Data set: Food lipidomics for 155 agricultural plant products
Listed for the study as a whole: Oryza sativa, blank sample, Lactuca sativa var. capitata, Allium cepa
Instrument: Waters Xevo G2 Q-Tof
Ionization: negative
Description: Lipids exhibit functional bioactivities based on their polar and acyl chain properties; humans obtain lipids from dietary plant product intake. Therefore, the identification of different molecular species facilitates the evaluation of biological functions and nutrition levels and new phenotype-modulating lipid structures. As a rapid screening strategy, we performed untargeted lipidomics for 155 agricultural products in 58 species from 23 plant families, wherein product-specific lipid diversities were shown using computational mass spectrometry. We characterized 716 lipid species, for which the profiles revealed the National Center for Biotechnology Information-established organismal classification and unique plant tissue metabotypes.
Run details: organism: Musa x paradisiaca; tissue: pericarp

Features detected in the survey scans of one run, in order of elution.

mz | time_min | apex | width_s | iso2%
157.935 | 9.35 | 2.6e2 | 1 | -
134.038 | 9.35 | 1.9e2 | 1 | -
109.039 | 9.36 | 6.6e2 | 4 | -
293.178 | 9.36 | 4.2e2 | 1 | -
221.845 | 9.36 | 4.6e2 | 1 | -
670.457 | 9.37 | 5.0e2 | 1 | -
699.492 | 9.37 | 3.0e2 | 2 | -
696.473 | 9.37 | 2.5e2 | 1 | -
158.976 | 9.37 | 2.6e2 | 2 | -
319.226 | 9.37 | 2.1e2 | 3 | -
697.482 | 9.38 | 5.3e2 | 2 | -
693.454 | 9.39 | 3.9e2 | 9 | -
695.473 | 9.39 | 5.5e2 | 3 | -
146.964 | 9.40 | 1.9e2 | 4 | -
199.803 | 9.41 | 2.3e2 | 3 | -
195.813 | 9.41 | 4.2e2 | 1 | -
299.203 | 9.42 | 8.0e2 | 1 | -
107.023 | 9.42 | 6.6e2 | 1 | -
148.053 | 9.42 | 2.0e2 | 1 | -
255.820 | 9.42 | 6.4e2 | 3 | -
144.880 | 9.42 | 4.6e2 | 4 | -
174.958 | 9.43 | 4.6e2 | 2 | -
257.817 | 9.43 | 3.8e2 | 4 | -
130.041 | 9.43 | 2.4e2 | 2 | -
243.901 | 9.43 | 2.2e2 | 2 | -
674.480 | 9.43 | 2.1e2 | 2 | -
101.938 | 9.43 | 2.0e2 | 1 | -
187.942 | 9.43 | 3.0e2 | 1 | -
255.829 | 9.43 | 4.7e2 | 2 | -
100.934 | 9.44 | 5.9e2 | 4 | -
134.035 | 9.44 | 3.1e2 | 1 | -
322.713 | 9.44 | 2.6e2 | 3 | -
320.714 | 9.44 | 2.8e2 | 2 | -
158.976 | 9.45 | 4.9e2 | 3 | -
673.479 | 9.45 | 4.6e2 | 2 | -
286.759 | 9.45 | 2.6e2 | 4 | -
180.839 | 9.45 | 8.2e2 | 4 | -
299.205 | 9.45 | 8.1e2 | 2 | -
691.442 | 9.45 | 1.9e2 | 2 | -
107.027 | 9.45 | 1.8e2 | 4 | -
696.477 | 9.46 | 2.3e2 | 3 | -
670.450 | 9.46 | 7.0e2 | 1 | -
695.461 | 9.46 | 7.5e2 | 6 | -
106.039 | 9.46 | 3.8e2 | 2 | -
319.227 | 9.47 | 2.0e2 | 1 | -
142.878 | 9.48 | 6.7e2 | 3 | -
696.456 | 9.48 | 3.7e2 | 2 | -
137.032 | 9.48 | 3.0e2 | 2 | -
123.058 | 9.48 | 2.2e2 | 1 | -
219.844 | 9.48 | 8.1e2 | 8 | -
697.470 | 9.48 | 3.0e2 | 3 | -
174.958 | 9.48 | 2.2e2 | 1 | -
138.019 | 9.48 | 2.2e2 | 3 | -
699.481 | 9.49 | 3.2e2 | 2 | -
693.452 | 9.49 | 4.5e2 | 3 | -
187.938 | 9.49 | 2.2e2 | 2 | -
698.477 | 9.50 | 2.3e2 | 1 | -
144.883 | 9.50 | 5.3e2 | 4 | -
377.276 | 9.51 | 2.0e2 | 1 | -
672.467 | 9.52 | 5.7e2 | 5 | -
180.843 | 9.52 | 4.3e2 | 1 | -
174.950 | 9.52 | 2.9e2 | 2 | -
181.071 | 9.52 | 1.9e2 | 2 | -
134.040 | 9.52 | 1.8e2 | 2 | -
231.933 | 9.53 | 3.9e2 | 4 | -
319.228 | 9.53 | 3.9e2 | 2 | -
809.778 | 9.53 | 2.8e2 | 2 | -
162.840 | 9.53 | 1.9e2 | 3 | -
694.458 | 9.54 | 2.7e2 | 2 | -
199.807 | 9.54 | 2.5e2 | 2 | -
124.053 | 9.54 | 2.6e2 | 2 | -
674.484 | 9.55 | 2.7e2 | 2 | -
133.015 | 9.55 | 2.8e2 | 2 | -
691.438 | 9.55 | 2.3e2 | 4 | -
695.472 | 9.55 | 7.9e2 | 3 | -
699.489 | 9.55 | 4.1e2 | 1 | -
670.438 | 9.56 | 4.0e2 | 1 | -
377.273 | 9.56 | 2.5e2 | 2 | -
255.821 | 9.56 | 2.2e2 | 3 | -
432.625 | 9.56 | 1.9e2 | 1 | -
697.487 | 9.56 | 5.5e2 | 4 | -
187.947 | 9.58 | 4.1e2 | 1 | -
696.468 | 9.58 | 2.6e2 | 1 | -
158.975 | 9.58 | 3.3e2 | 1 | -
693.456 | 9.59 | 5.0e2 | 2 | -
195.814 | 9.59 | 2.3e2 | 6 | -
192.038 | 9.59 | 2.1e2 | 1 | -
319.227 | 9.60 | 3.5e2 | 1 | -
286.758 | 9.60 | 3.3e2 | 3 | -
136.050 | 9.60 | 2.0e2 | 3 | -
187.941 | 9.60 | 3.7e2 | 4 | -
673.471 | 9.60 | 3.4e2 | 7 | -
191.020 | 9.60 | 2.5e2 | 2 | -
122.033 | 9.60 | 2.1e2 | 2 | -
180.839 | 9.60 | 5.9e2 | 5 | -
670.441 | 9.60 | 5.3e2 | 4 | -
146.879 | 9.60 | 4.5e2 | 1 | -
138.020 | 9.61 | 2.1e2 | 2 | -
176.846 | 9.62 | 6.5e2 | 4 | -
231.932 | 9.62 | 3.7e2 | 4 | -
